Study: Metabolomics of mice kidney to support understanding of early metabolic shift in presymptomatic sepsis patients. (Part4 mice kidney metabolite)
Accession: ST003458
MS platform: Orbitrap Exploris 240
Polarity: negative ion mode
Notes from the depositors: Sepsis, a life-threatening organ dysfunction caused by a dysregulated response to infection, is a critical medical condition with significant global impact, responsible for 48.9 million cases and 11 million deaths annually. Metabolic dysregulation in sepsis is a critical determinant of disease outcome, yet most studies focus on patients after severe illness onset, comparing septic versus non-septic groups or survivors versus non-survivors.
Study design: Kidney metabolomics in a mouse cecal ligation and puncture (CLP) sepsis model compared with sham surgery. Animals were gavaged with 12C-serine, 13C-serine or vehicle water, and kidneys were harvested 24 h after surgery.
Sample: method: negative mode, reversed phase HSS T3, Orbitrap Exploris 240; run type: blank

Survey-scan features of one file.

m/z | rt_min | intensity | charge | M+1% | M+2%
324.881 | 8.14 | 5.1e4 | - | - | -
342.854 | 8.14 | 4.4e4 | - | - | -
140.919 | 8.14 | 4.3e4 | - | - | -
175.962 | 8.14 | 4.1e4 | - | - | -
402.867 | 8.14 | 3.8e4 | - | - | -
178.911 | 8.14 | 3.7e4 | - | - | -
89.941 | 8.14 | 3.6e4 | - | - | -
622.707 | 8.14 | 3.3e4 | - | - | -
365.884 | 8.14 | 3.1e4 | - | - | -
263.866 | 8.14 | 3.0e4 | - | - | -
666.841 | 8.14 | 2.9e4 | - | - | -
660.709 | 8.14 | 2.8e4 | - | - | -
187.097 | 8.14 | 2.8e4 | - | - | -
497.168 | 8.14 | 2.4e4 | - | - | -
556.764 | 8.16 | 5.2e4 | - | - | -
670.779 | 8.16 | 4.4e4 | - | - | -
624.754 | 8.16 | 3.9e4 | - | - | -
191.932 | 8.16 | 3.3e4 | - | - | -
92.920 | 8.16 | 3.1e4 | - | - | -
191.946 | 8.16 | 2.8e4 | - | - | -
242.839 | 8.16 | 2.8e4 | - | - | -
527.807 | 8.16 | 2.4e4 | - | - | -
114.949 | 8.17 | 4.1e4 | - | - | -
265.148 | 8.17 | 3.3e4 | - | - | -
175.910 | 8.17 | 3.2e4 | - | - | -
83.952 | 8.17 | 3.1e4 | - | - | -
231.871 | 8.17 | 3.1e4 | - | - | -
157.968 | 8.17 | 2.4e4 | - | - | -
388.874 | 8.18 | 9.1e4 | - | - | -
295.137 | 8.18 | 4.0e4 | - | - | -
218.860 | 8.18 | 3.8e4 | - | - | -
202.929 | 8.18 | 3.8e4 | - | - | -
237.824 | 8.18 | 3.6e4 | - | - | -
157.863 | 8.18 | 3.1e4 | - | - | -
146.884 | 8.18 | 2.9e4 | - | - | -
521.774 | 8.19 | 1.1e5 | - | - | -
650.868 | 8.19 | 3.4e4 | - | - | -
218.867 | 8.19 | 3.3e4 | - | - | -
396.877 | 8.19 | 3.1e4 | - | - | -
488.828 | 8.20 | 9.8e4 | - | - | -
